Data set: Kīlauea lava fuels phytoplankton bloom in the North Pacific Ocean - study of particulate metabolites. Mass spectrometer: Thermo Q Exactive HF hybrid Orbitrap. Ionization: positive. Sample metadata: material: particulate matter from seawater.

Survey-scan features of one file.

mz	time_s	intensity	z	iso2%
169.0088	455	6.5e4	-	-
156.9906	455	2.0e5	-	-
331.1475	455	1.8e5	1	-
111.0206	456	5.2e5	-	-
125.0381	456	1.2e5	-	-
209.1173	456	2.1e5	1	-
163.1117	456	1.3e5	-	-
484.2698	456	6.7e4	-	-
122.5566	457	4.5e4	-	-
116.0530	457	1.9e5	-	-
191.1066	457	1.8e5	1	-
188.5633	457	1.8e5	-	-
156.9906	457	2.0e5	-	-
280.0936	457	1.4e5	1	-
111.0205	458	4.9e5	-	-
102.0274	458	7.7e4	-	-
222.6023	459	5.9e4	-	-
111.5380	459	6.2e4	-	-
95.0496	459	2.8e5	-	-
111.0205	460	4.9e5	-	-
202.2166	460	7.4e4	-	-
267.1591	460	2.1e5	1	-
156.9906	460	2.0e5	-	-
188.5634	460	2.0e5	-	-
249.1485	460	8.6e4	-	-
214.1801	460	7.2e4	-	-
330.2276	460	4.5e4	-	-
94.5458	460	1.4e5	-	-
247.2462	461	3.4e5	-	-
331.1475	461	1.6e5	1	-
315.1956	461	1.2e5	-	-
276.9889	461	4.7e4	-	-
111.0206	462	4.7e5	-	-
251.2006	462	6.6e4	-	-
94.5462	462	1.4e5	-	-
102.0413	462	9.4e4	-	-
111.0206	463	5.2e5	-	-
156.9907	463	2.1e5	-	-
391.2934	463	1.1e5	2	-
308.0278	463	5.6e4	-	-
209.0766	464	1.6e5	-	-
197.0201	464	5.1e4	-	-
111.5217	464	4.7e4	-	-
305.1318	464	2.2e5	-	-
222.6015	464	6.4e4	-	-
94.5471	465	8.2e4	-	-
95.0496	465	3.9e5	1	-
156.9907	465	2.0e5	-	-
190.0582	465	1.4e5	2	-
94.5462	465	1.3e5	-	-
283.0900	465	9.0e4	-	-
195.0503	465	5.6e4	-	-
196.0480	465	9.7e5	2	-
278.0271	465	7.4e5	1	4
319.0537	465	6.9e5	1	5
158.0029	465	5.2e5	-	-
189.0597	465	3.3e5	2	-
293.9994	465	1.7e5	-	-
222.1125	465	1.6e5	-	-
216.0964	465	1.1e5	-	-
209.5730	465	9.0e4	-	-
262.0495	465	8.0e4	-	-
345.0860	465	6.7e4	-	-
282.0757	465	6.6e4	-	-
237.0005	465	5.2e4	-	-
197.0200	465	5.1e4	-	-
181.0716	465	4.9e4	-	-
199.0536	465	4.7e4	-	-
274.0897	466	7.6e5	2	-
339.0687	466	5.4e5	1	5
180.0729	466	4.5e5	-	-
370.0665	466	3.8e5	1	39
167.5484	466	3.3e5	2	-
231.1162	466	2.2e5	-	-
317.0910	466	1.0e5	-	-
329.0397	466	8.3e4	-	-
216.0938	466	7.7e4	-	-
236.0716	466	7.4e4	-	-
275.0875	466	6.8e4	-	-
266.1009	466	6.2e4	-	-
253.5763	466	5.7e4	-	-
360.1175	466	4.7e4	-	-
180.5746	466	4.6e4	-	-
277.0982	466	4.5e4	-	-
95.0496	466	4.8e5	-	-
380.0953	466	2.1e5	1	-
176.5537	466	1.1e5	-	-
259.1476	466	1.0e5	-	-
382.0431	466	6.1e4	-	-
354.0332	466	5.4e4	-	-
348.2745	466	4.8e4	-	-
315.0954	466	5.9e4	-	-
180.5438	466	4.5e4	-	-
222.6022	467	6.9e4	-	-
111.5216	467	4.7e4	-	-
138.9954	467	1.4e5	-	-
160.0304	467	1.0e5	-	-
321.1632	467	8.1e4	-	-
95.0496	467	3.8e5	-	-
317.1319	467	6.5e4	-	-
290.2690	467	5.5e4	-	-
183.9885	467	5.1e4	-	-
111.0206	468	5.7e5	-	-
111.5221	468	5.3e4	-	-
141.9835	468	4.9e4	-	-
303.8837	468	4.6e4	-	-
185.1537	468	7.3e4	-	-
222.6031	468	6.0e4	-	-
167.1431	469	5.7e4	-	-
116.1437	469	5.4e4	-	-
113.0600	470	2.9e5	-	-
94.5462	470	1.2e5	-	-
287.1490	470	6.6e4	-	-
309.1309	470	8.1e5	1	-
304.1755	470	5.2e5	1	-
251.2006	470	3.8e5	1	-
269.2112	470	1.8e5	-	-
332.2068	470	7.7e4	-	-
200.9913	470	5.2e4	-	-
111.0206	470	5.1e5	-	-
141.9833	470	4.4e4	-	-
276.0148	471	5.7e4	-	-
321.1633	471	1.1e5	1	-
156.9907	472	1.9e5	-	-
112.0374	472	4.7e4	-	-
225.0546	473	4.9e4	-	-
111.0206	473	4.5e5	-	-
188.5634	473	2.3e5	-	-
156.9906	473	2.0e5	-	-
102.0410	473	8.5e4	-	-
317.1319	473	1.5e5	1	-
349.2009	474	5.9e4	-	-
188.5634	474	2.1e5	-	-
95.0496	475	3.0e5	-	-
111.0205	475	5.3e5	-	-
255.1591	476	6.9e5	1	-
272.1856	476	2.2e5	1	-
300.2169	476	9.4e4	-	-
195.1380	476	7.9e4	-	-
197.0200	476	5.0e4	-	-
404.0428	476	1.8e5	1	41
341.1147	476	8.8e4	-	-
364.1028	476	7.8e4	-	-
445.0694	477	1.0e5	-	-
387.1788	477	6.8e4	-	-
317.2112	477	2.5e5	1	-
94.5462	477	1.3e5	-	-
262.2377	477	8.8e4	-	-
358.1158	477	8.5e4	-	-
375.2142	477	8.0e4	-	-
296.1154	477	7.7e4	-	-
447.0673	477	4.6e4	-	-
111.0206	477	5.0e5	-	-
348.2017	477	3.3e5	1	-
95.0496	477	2.6e5	-	-
353.1571	477	1.8e5	1	-
335.2217	477	8.7e4	-	-
216.6065	477	7.1e4	-	-
231.5641	477	5.0e4	-	-
370.2589	478	2.9e5	1	-
221.1173	478	6.3e4	-	-
266.1727	478	2.8e5	1	-
289.2486	478	2.8e5	1	-
299.2006	478	1.4e5	1	-
163.1482	478	7.2e4	-	-
209.1536	478	6.8e4	-	-
181.1587	478	6.5e4	-	-
245.1748	478	6.4e4	-	-
197.0200	478	5.1e4	-	-
338.0958	478	5.1e4	-	-
182.5990	478	4.9e4	-	-
219.1380	478	4.6e4	-	-
198.1853	478	2.9e5	1	-
180.1747	478	1.8e5	-	-
208.1697	478	4.5e4	-	-
111.5221	479	5.1e4	-	-
156.9907	479	1.9e5	-	-
319.1389	479	1.4e5	1	-
94.5465	479	1.2e5	-	-
197.0198	479	4.4e4	-	-
182.1360	479	6.3e5	-	-
515.2579	479	9.1e4	1	-
113.0171	479	5.2e4	-	-
244.2272	480	7.4e4	-	-
269.1471	480	4.9e4	-	-
341.1209	480	4.5e4	-	-
231.1591	480	5.9e4	-	-
269.2112	480	5.0e4	-	-
94.5463	480	1.3e5	-	-
251.2006	480	4.8e4	-	-
351.1592	480	4.4e4	-	-
267.1955	481	4.4e4	-	-
199.0295	481	5.5e5	-	-
205.1224	481	5.8e4	-	-
149.0234	482	7.7e5	1	-
177.0546	482	3.0e5	1	-
223.0965	482	2.3e5	1	-
190.0499	482	8.5e4	-	-
245.0785	482	5.6e4	-	-
183.9885	482	4.8e4	-	-
92.5228	482	4.6e4	-	-
404.0429	483	7.9e4	-	-
94.5462	483	1.4e5	-	-
195.1017	483	4.8e4	-	-
111.0206	483	4.8e5	-	-
95.0496	483	2.6e5	-	-
102.0274	483	8.9e4	-	-
188.5634	484	2.2e5	-	-
156.9907	484	2.0e5	-	-
165.9829	485	9.1e4	-	-
197.0201	485	5.4e4	-	-
331.1904	487	8.3e4	-	-
163.1118	487	4.8e4	-	-
231.1744	487	4.6e4	-	-
249.1850	487	4.3e5	1	-
123.0806	487	1.4e5	-	-
307.1880	487	1.2e5	1	-
330.2639	487	6.2e4	-	-
111.0206	487	4.9e5	-	-
222.6022	487	6.9e4	-	-
125.0381	488	1.1e5	-	-
267.1956	488	1.0e6	1	-
183.9882	489	4.5e4	-	-
169.0171	489	4.5e4	-	-
188.5634	489	3.4e5	-	-
200.9912	489	4.6e4	-	-
148.1121	490	8.2e4	-	-
199.1806	490	1.2e5	-	-
274.0897	490	8.7e4	-	-
197.0201	490	5.7e4	-	-
228.2324	490	5.5e4	-	-
95.0496	490	3.9e5	1	-
119.0688	491	4.4e5	-	-
359.1425	491	8.7e4	-	-
209.0768	491	1.4e5	-	-
95.0497	491	3.3e5	-	-
199.1693	492	4.5e4	-	-
102.0917	492	7.6e4	-	-
167.5485	492	1.2e5	-	-
277.1371	492	5.4e4	-	-
197.0198	492	4.4e4	-	-
111.0206	493	4.9e5	-	-
156.9907	493	2.1e5	-	-
285.1375	493	9.7e4	-	-
102.0276	493	8.9e4	-	-
122.5385	493	4.7e4	-	-
156.9907	494	2.1e5	-	-
102.0917	494	8.3e4	-	-
141.9836	494	4.7e4	-	-
155.9935	494	2.1e5	-	-
183.9885	494	5.5e4	-	-
111.0206	494	5.1e5	-	-
293.2112	494	9.0e4	-	-
94.5462	495	1.2e5	-	-
225.1962	495	3.2e5	-	-
111.5222	495	5.2e4	-	-
95.0497	495	3.2e5	-	-
113.0359	495	1.1e5	-	-
172.1152	495	4.8e4	-	-
123.0406	496	6.8e5	-	-
226.1995	496	4.9e4	-	-
222.6026	496	6.6e4	-	-
209.0768	497	1.2e5	-	-
184.1329	497	4.5e4	-	-
168.0162	498	4.8e5	-	-
197.0202	498	6.0e4	-	-
111.5219	498	4.4e4	-	-
102.0917	499	7.7e4	-	-
102.0411	499	8.8e4	-	-
146.0386	499	1.1e5	-	-
181.0902	499	1.1e5	-	-
95.0496	500	2.8e5	-	-
214.0694	500	4.7e4	-	-
167.5485	500	8.2e4	-	-
104.0307	501	6.2e5	-	-
223.1626	501	2.4e5	-	-
183.1358	501	6.0e4	-	-
411.2280	501	5.1e4	-	-
113.9640	502	5.2e5	-	-
156.9907	502	2.0e5	-	-
94.5460	502	1.3e5	-	-
278.9102	502	1.0e5	-	-
102.0917	502	7.0e4	-	-
200.9912	502	4.9e4	-	-
183.1395	503	1.2e5	-	-
515.2581	503	9.2e4	1	-
197.0199	503	4.4e4	-	-
156.9907	503	1.9e5	-	-
473.2473	505	5.1e4	-	-
111.5219	505	4.4e4	-	-
197.0201	505	5.1e4	-	-
156.9907	505	2.0e5	-	-
357.1632	505	7.8e4	-	-
103.9559	506	2.0e5	-	-
102.0275	506	8.7e4	-	-
102.0431	506	4.4e4	-	-
200.9911	506	4.4e4	-	-
102.0917	507	7.5e4	-	-
94.5464	507	1.3e5	-	-
293.2112	507	8.6e4	-	-
228.1959	508	5.7e5	1	-
141.9835	508	5.2e4	-	-
304.6905	508	4.5e4	-	-
94.5466	509	1.3e5	-	-
95.0496	509	2.3e5	-	-
149.0234	509	2.1e5	-	-
102.0917	509	7.7e4	-	-
197.0201	510	4.8e4	-	-
449.1491	510	4.7e4	-	-
111.0206	510	5.0e5	-	-
102.0410	510	8.8e4	-	-
213.1487	510	5.1e4	-	-
363.1738	510	4.9e4	-	-
377.1895	511	2.9e5	1	-
111.0206	512	4.6e5	-	-
197.0197	512	4.8e4	-	-
94.5461	512	1.1e5	-	-
102.0917	512	7.3e4	-	-
188.5634	513	1.9e5	-	-
172.1696	513	1.3e5	-	-
183.9886	513	4.8e4	-	-
102.0259	513	6.2e4	-	-
269.2112	514	9.4e4	-	-
111.0206	514	5.0e5	-	-
276.0148	514	8.8e4	-	-
123.0405	514	6.3e5	-	-
375.2167	515	1.5e5	1	-
199.1117	515	7.8e4	-	-
171.1168	515	5.3e4	-	-
235.1329	515	7.7e5	1	-
217.1223	515	2.7e5	1	-
188.5634	515	2.1e5	-	-
102.0274	515	8.6e4	-	-
189.1274	515	8.5e4	-	-
111.5222	515	6.3e4	-	-
240.1959	515	6.0e4	-	-
258.2064	515	5.2e4	-	-
267.1955	515	5.0e4	-	-
281.1747	515	4.4e4	-	-
283.1904	515	9.4e4	-	-
191.1066	516	8.1e4	-	-
265.1799	516	4.9e4	-	-
95.0496	516	2.1e5	-	-
222.6043	516	5.4e4	-	-
312.1886	516	5.6e4	-	-
361.2373	517	6.7e4	-	-
401.2299	517	5.8e4	-	-
284.0409	517	4.7e4	-	-
200.9911	517	4.5e4	-	-
343.2268	517	2.8e5	1	-
325.2162	517	8.9e4	1	-
311.1853	517	2.8e5	-	-
396.2746	517	2.3e5	1	-
285.1553	518	9.4e4	-	-
279.1380	518	7.0e4	-	-
317.1959	518	5.0e4	-	-
222.6030	518	6.1e4	-	-
245.1748	518	6.1e4	-	-
271.0028	518	6.1e4	-	-
141.9834	518	4.6e4	-	-
111.0206	519	4.7e5	-	-
156.9906	520	1.7e5	-	-
106.0292	520	8.1e4	-	-
214.9862	520	4.8e4	-	-
95.0496	520	2.0e5	1	-
149.0234	521	2.5e5	-	-
331.2479	521	5.2e4	-	-
188.5634	521	1.9e5	-	-
94.5461	521	1.5e5	-	-
102.0917	521	7.1e4	-	-
343.2956	523	1.3e5	-	-
102.0423	523	7.4e4	-	-
156.9907	523	1.8e5	-	-
277.1799	523	7.1e4	-	-
102.5328	524	3.8e5	-	-
156.9906	525	1.8e5	-	-
94.5461	525	1.3e5	-	-
167.5484	525	8.3e4	-	-
222.6043	525	5.7e4	-	-
387.1803	526	1.3e5	1	-
404.2069	526	1.1e5	1	-
111.5222	526	5.9e4	-	-
432.2384	526	6.4e4	-	-
102.0917	528	6.4e4	-	-
188.5634	528	2.1e5	-	-
156.9907	528	1.9e5	-	-
111.0206	528	4.7e5	-	-
195.1017	528	1.3e5	-	-
319.2269	528	6.0e4	-	-
337.2374	529	6.5e4	-	-
181.0478	529	1.5e5	-	-
250.1187	529	9.7e4	-	-
141.9835	529	4.7e4	-	-
102.0413	530	8.3e4	-	-
313.1202	530	5.4e4	-	-
156.9907	530	1.6e5	-	-
167.0703	530	6.2e4	-	-
156.9840	530	6.6e5	-	-
235.1693	530	1.6e5	-	-
253.1799	531	1.3e5	-	-
